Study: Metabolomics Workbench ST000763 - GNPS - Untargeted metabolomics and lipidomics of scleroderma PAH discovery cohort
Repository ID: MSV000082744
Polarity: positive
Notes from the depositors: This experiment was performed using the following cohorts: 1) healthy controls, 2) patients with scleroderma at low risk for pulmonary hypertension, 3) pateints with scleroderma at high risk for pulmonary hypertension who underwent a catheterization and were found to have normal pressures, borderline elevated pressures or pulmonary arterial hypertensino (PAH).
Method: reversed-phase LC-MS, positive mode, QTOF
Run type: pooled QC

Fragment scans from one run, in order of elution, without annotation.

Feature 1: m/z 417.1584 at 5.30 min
strong (>30%): 417.1563
medium (5-30%): 147.1176 184.0748 215.1471 229.0015 279.1203 335.1784
weak (<5%): 57.0786 147.1300 229.0164 400.2345

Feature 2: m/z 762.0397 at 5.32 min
strong (>30%): 664.4621 723.5377 732.0226 762.0338
medium (5-30%): 184.0738 185.0755 540.4772 541.4656 665.4727 680.4347 703.5745 724.5510 741.4498
weak (<5%): 702.4681 703.5350 703.6058 704.5139 731.5124

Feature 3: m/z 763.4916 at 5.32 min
strong (>30%): 143.1543 616.1795 705.5239
medium (5-30%): 111.0944 184.0775 540.4671 665.4716 704.5302 723.5417 732.5186
weak (<5%): 143.1226 185.0767 622.5029 721.0276 724.5395 726.5278 743.4422 744.4296

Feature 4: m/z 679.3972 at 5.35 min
strong (>30%): 59.0626 184.0722 185.0783 621.3497

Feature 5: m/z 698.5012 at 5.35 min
strong (>30%): 653.4408 698.4987
medium (5-30%): 119.0857
weak (<5%): 135.0805 385.2944 413.3261 515.3682 515.4652 519.3658 533.3770 639.4610

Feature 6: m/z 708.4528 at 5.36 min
strong (>30%): 88.1140 621.3435
medium (5-30%): 494.4852 524.5049 525.5072 593.5254 649.5004 690.3819 691.3603 691.3953
weak (<5%): 88.0776

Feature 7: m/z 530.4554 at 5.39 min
strong (>30%): 431.3508
medium (5-30%): 167.0683 470.3625 530.4491
weak (<5%): 100.1159 217.1238 277.2809 389.1760 413.3379 447.2480 528.7849

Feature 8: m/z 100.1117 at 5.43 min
strong (>30%): 55.0573 83.0872 100.1143
weak (<5%): 53.0409

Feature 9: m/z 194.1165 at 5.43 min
strong (>30%): 135.0464 194.1167
medium (5-30%): 58.0671 77.0433 107.0501 135.0864
weak (<5%): 77.0371

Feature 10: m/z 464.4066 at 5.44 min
strong (>30%): 429.3735
medium (5-30%): 165.0918 264.2707 447.3497
weak (<5%): 71.0871 74.0992 85.1027 149.0230 163.1122 191.1043 205.1226 289.1869 331.2590 401.3496 447.3845

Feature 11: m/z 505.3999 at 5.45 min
strong (>30%): 59.0630 505.3980
weak (<5%): 100.1165 199.1132 470.3677

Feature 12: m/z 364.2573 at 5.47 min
strong (>30%): 162.9455 355.2502 364.2554
medium (5-30%): 118.9206 184.0757 250.2477 281.1508 329.1958
weak (<5%): 84.0897 136.9281

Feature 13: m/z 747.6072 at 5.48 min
strong (>30%): 184.0733 689.5600 747.6024
weak (<5%): 671.5552

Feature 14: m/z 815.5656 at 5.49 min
strong (>30%): 219.1729 757.5467 815.5682
medium (5-30%): 184.0721 233.1903 389.2009 599.4918 626.5056 797.6193 798.5419 803.5413
weak (<5%): 362.1644 429.3833 756.5498 757.5766 757.6089 785.5257 797.5089

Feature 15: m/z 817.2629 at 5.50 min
strong (>30%): 817.2532
medium (5-30%): 59.0626 179.1064 219.1758 526.2854 730.5336 759.5703 800.5197
weak (<5%): 184.0715 364.1952 470.2376 744.4661 744.4917 758.4386 758.5669 787.0316 803.5457

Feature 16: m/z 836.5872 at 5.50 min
strong (>30%): 778.5383 836.5972
medium (5-30%): 184.0719 818.6169
weak (<5%): 593.4707 600.5121 717.4329 751.5361 776.4753 776.5020 776.5300

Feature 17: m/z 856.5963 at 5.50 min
strong (>30%): 856.5837
medium (5-30%): 184.0727 798.5630
weak (<5%): 59.0630 542.2938 673.4491 673.4747 711.5392 753.5372 755.5635 756.5504 796.4399 796.4676 796.4956 796.5305 797.5516 826.5270 838.6104

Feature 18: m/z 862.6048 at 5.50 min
strong (>30%): 804.5523
medium (5-30%): 184.0727 777.5229 845.5531 862.6027
weak (<5%): 585.5096 585.5303 718.4467 802.5357 845.4819

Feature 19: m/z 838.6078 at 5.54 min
strong (>30%): 780.5549 838.6102
medium (5-30%): 184.0735 753.5262 820.6212
weak (<5%): 561.5275

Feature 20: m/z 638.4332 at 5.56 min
strong (>30%): 621.3122 638.4302
medium (5-30%): 88.1128 509.1859 565.2482
weak (<5%): 88.0770 223.0524 271.2063 335.1696 397.0505 453.1224 495.2802 551.3207

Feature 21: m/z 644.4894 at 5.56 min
strong (>30%): 644.4973
medium (5-30%): 459.2909
weak (<5%): 353.2291 459.2569 459.2766 585.4218

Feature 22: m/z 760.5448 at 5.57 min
strong (>30%): 184.0729 577.4766
medium (5-30%): 125.0053 164.0125 186.0787 575.5043 619.4632 702.5875 717.4409
weak (<5%): 701.4656 717.4730

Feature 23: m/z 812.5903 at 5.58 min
strong (>30%): 754.5347 812.5970
medium (5-30%): 184.0726 627.5251 752.5194 794.6021
weak (<5%): 584.3107

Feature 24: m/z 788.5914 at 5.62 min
strong (>30%): 730.5373 788.5916
medium (5-30%): 184.0737

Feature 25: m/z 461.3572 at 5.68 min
strong (>30%): 149.0219 461.3606
medium (5-30%): 57.0761 71.0890 85.1061 167.0308
weak (<5%): 59.0653 85.0987 151.0743 429.3749

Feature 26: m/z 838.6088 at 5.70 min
strong (>30%): 780.5540
medium (5-30%): 184.0735 838.6056

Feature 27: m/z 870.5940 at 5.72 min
strong (>30%): 870.5978
medium (5-30%): 184.0737 810.5189
weak (<5%): 297.0152 476.3160 502.3239 669.3753 778.5447 783.5704 794.6029 802.5342 810.4844 811.4636 811.5134 812.5871 812.6294 839.5630 848.5308

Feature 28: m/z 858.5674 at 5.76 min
strong (>30%): 184.0739 713.4668 757.5538 758.5549 800.5784
medium (5-30%): 185.0730 262.0508 544.3357 544.3522 563.3612 642.3842 725.5554 756.5350 757.5234 757.5952 758.5881
weak (<5%): 673.4492 702.4862

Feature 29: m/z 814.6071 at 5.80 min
strong (>30%): 756.5530
medium (5-30%): 184.0731 814.6032

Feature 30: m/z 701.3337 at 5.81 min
strong (>30%): 184.0719

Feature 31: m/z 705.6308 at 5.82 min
strong (>30%): 184.0734 185.0766
medium (5-30%): 186.0782 687.5701
weak (<5%): 125.0007 703.3298

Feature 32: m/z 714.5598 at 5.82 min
strong (>30%): 184.0735 573.4869 666.4822 703.5719
medium (5-30%): 542.4891
weak (<5%): 502.5050 704.5797 705.5782

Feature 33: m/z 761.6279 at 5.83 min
strong (>30%): 703.5739
medium (5-30%): 184.0731 761.6215

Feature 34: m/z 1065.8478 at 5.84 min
strong (>30%): 703.5733 725.5544 1065.8522
medium (5-30%): 184.0739 666.4779
weak (<5%): 542.4815 666.4979

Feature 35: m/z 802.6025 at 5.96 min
strong (>30%): 619.4692 743.4633 744.5507
medium (5-30%): 184.0737 219.1757 220.1778 597.4908
weak (<5%): 146.9816 502.3326 785.5200

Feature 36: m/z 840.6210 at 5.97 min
strong (>30%): 782.5675
medium (5-30%): 184.0733 840.6176

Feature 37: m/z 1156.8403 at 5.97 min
strong (>30%): 751.5738 1156.8285
medium (5-30%): 692.4982 725.5532 752.5787 753.5753 778.5377 779.5354 804.5582 805.5530
weak (<5%): 568.5062 693.4930 726.5672 727.5687 728.5150 780.5504 782.5632 806.5649

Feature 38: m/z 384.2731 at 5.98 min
strong (>30%): 384.2739
medium (5-30%): 162.9459 184.0692 222.0253 255.1205 262.2604 288.9340 367.3696 375.2593
weak (<5%): 59.0636 74.1001 86.0963 118.9168 255.1327 375.2761

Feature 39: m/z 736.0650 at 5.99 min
strong (>30%): 736.0585
medium (5-30%): 503.4944 520.5276 528.5151 529.5311 529.5452 546.5297 547.5297 552.5368 676.5210 706.5125
weak (<5%): 184.0714 184.0826 186.0757 502.4974 676.4974 706.5402

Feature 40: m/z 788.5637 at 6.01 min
strong (>30%): 788.5644
medium (5-30%): 184.0730 603.5367 647.5071 730.5874
weak (<5%): 185.0762 449.2782 500.2988 502.3400 599.4960 603.5699 605.5101 728.5673 729.4833 729.5899 730.5255 786.0595

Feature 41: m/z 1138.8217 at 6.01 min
strong (>30%): 1138.8370
medium (5-30%): 754.5421 828.5560
weak (<5%): 184.0711 568.5059 623.5073 717.5852 729.5863 740.5226 751.5443 751.5656 751.5868 752.5411 753.5759 769.4621 778.5386

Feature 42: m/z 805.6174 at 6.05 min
strong (>30%): 184.0738 805.6205
medium (5-30%): 622.4898 746.4841 782.5726
weak (<5%): 146.9832 599.5038 600.5063 621.4868 645.4858 732.5568 745.4760 769.4834 787.5985

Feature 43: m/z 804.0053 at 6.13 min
strong (>30%): 184.0731 782.5696 783.5754 784.5770
medium (5-30%): 185.0768 621.4861 745.4799
weak (<5%): 599.5047 621.5146 758.5802

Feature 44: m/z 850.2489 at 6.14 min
strong (>30%): 355.0699 371.0992 850.2527
medium (5-30%): 223.0619 281.0522 341.0167 429.0875 445.1219 806.5692 815.2158
weak (<5%): 184.0783 207.0319 266.9997 297.0796 415.0500 503.0969 621.4854 804.5527

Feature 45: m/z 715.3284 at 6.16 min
strong (>30%): 184.0747 574.4836
medium (5-30%): 185.0766

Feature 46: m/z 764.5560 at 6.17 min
strong (>30%): 623.5016
medium (5-30%): 579.5329

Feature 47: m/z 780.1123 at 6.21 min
strong (>30%): 184.0730 758.5719 759.5720 760.5804
medium (5-30%): 185.0764 597.4870 721.4781
weak (<5%): 146.9807 575.4943

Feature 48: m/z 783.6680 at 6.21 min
strong (>30%): 184.0735 185.0765
medium (5-30%): 125.0007 781.0730
weak (<5%): 86.0983 497.3440

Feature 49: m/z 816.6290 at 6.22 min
strong (>30%): 758.5716
medium (5-30%): 184.0736 816.6188

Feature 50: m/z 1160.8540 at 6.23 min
strong (>30%): 758.5670 759.5698 780.5493 781.5538 782.5764 804.5510
medium (5-30%): 184.0749 502.3317 575.4983 597.4777 721.4774 722.4950 745.4858 746.4651 783.5652 783.5895 805.5494 805.5767

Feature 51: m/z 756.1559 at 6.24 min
strong (>30%): 184.0727
medium (5-30%): 753.5770
weak (<5%): 124.9999 185.0755 186.0741

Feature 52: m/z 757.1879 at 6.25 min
strong (>30%): 184.0734
medium (5-30%): 185.0775 496.3513 754.5828
weak (<5%): 125.0005 166.0663 502.3256 534.5191 575.5040 755.5560

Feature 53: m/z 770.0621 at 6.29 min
strong (>30%): 580.5399
medium (5-30%): 579.5359 581.5425 752.5536 758.5721 759.5745
weak (<5%): 184.0740 753.5627 770.0609

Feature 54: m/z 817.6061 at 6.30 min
strong (>30%): 759.5738 817.6018
medium (5-30%): 184.0734 758.5734 808.5893 809.5931
weak (<5%): 185.0760

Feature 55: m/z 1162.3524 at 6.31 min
strong (>30%): 758.5724 780.5530 808.5829 1162.3531
medium (5-30%): 184.0733 759.5726 760.5641 781.5604 782.5443 782.5673 784.5809 784.6056 785.5945 806.5651 807.5720
weak (<5%): 598.4897 782.6060 785.5610

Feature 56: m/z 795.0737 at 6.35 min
strong (>30%): 184.0732 780.5566 781.5554 782.5708 784.5870 785.5900 786.5989 787.5950
medium (5-30%): 185.0769 579.5339 605.5532 623.5068 722.4802 747.4932 758.5708 759.5742 783.5769 788.5927

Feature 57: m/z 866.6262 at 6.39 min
strong (>30%): 808.5863
medium (5-30%): 184.0730 866.6384

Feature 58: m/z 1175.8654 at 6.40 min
strong (>30%): 759.5754 784.5835 785.5920 807.5805 808.5814
medium (5-30%): 184.0744 747.4730 748.4932 758.5657 758.5858 760.5792 781.5742 782.5679 783.5698 786.6016 806.5524 807.5521 809.5805

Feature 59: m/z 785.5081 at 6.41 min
strong (>30%): 184.0728 185.0753
medium (5-30%): 124.9998 783.0829
weak (<5%): 86.0980 497.3435 602.5219

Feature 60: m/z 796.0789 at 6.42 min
strong (>30%): 184.0730 784.5840 785.5862
medium (5-30%): 623.5006 624.5037 747.4902 748.4963 796.0713
weak (<5%): 146.9812 579.5366 601.5186 790.5797

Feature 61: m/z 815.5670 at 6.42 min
strong (>30%): 815.5613
medium (5-30%): 184.0736 478.3273
weak (<5%): 219.1759 502.3283 504.3492 526.3286 528.3427 601.5143 630.5472 673.4229 674.4301 687.4258 690.2893 755.4944 756.5106 798.5216 812.9782

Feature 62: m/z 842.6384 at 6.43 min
strong (>30%): 784.5859
medium (5-30%): 184.0733 842.6371

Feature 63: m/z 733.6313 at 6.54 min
strong (>30%): 184.0732 185.0761
medium (5-30%): 186.0776
weak (<5%): 124.9997 715.5991

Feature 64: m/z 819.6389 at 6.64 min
strong (>30%): 184.0736 761.5898
medium (5-30%): 185.0758 760.5874
weak (<5%): 811.5938

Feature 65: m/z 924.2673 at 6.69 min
strong (>30%): 924.2704
medium (5-30%): 267.0016 281.0494 341.0201 355.0716 371.1025 429.0897 445.1215 889.2346
weak (<5%): 207.0333 221.0912 223.0680 297.0852 415.0282 443.7224 519.1402 651.1519 794.5950

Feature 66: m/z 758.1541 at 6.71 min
strong (>30%): 184.0727
weak (<5%): 125.0005

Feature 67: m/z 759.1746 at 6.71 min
strong (>30%): 184.0732
medium (5-30%): 185.0778
weak (<5%): 125.0025

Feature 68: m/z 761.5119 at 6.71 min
strong (>30%): 184.0728 185.0755
medium (5-30%): 124.9999 759.1539
weak (<5%): 86.0979 496.3391 497.3413

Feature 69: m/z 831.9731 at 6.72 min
strong (>30%): 184.0715 648.5278 744.5839
medium (5-30%): 124.9979 773.5770 810.6031 811.5850 811.6075
weak (<5%): 186.0728

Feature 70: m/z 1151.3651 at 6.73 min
strong (>30%): 760.5833 782.5719 1151.3601
medium (5-30%): 184.0753 723.4899 761.5644 761.5960 781.5724 783.5762
weak (<5%): 577.5286 599.4819 780.6060 783.5485 784.5701

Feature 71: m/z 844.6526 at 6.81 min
strong (>30%): 786.6024
medium (5-30%): 184.0731

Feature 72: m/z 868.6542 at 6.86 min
strong (>30%): 810.5987
medium (5-30%): 184.0737 868.6537
weak (<5%): 769.5414

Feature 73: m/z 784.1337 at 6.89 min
strong (>30%): 184.0735
medium (5-30%): 185.0746
weak (<5%): 124.9967

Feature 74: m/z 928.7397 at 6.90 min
strong (>30%): 786.5989 928.7465
medium (5-30%): 184.0726 868.5947
weak (<5%): 786.6503 787.6085 808.5565
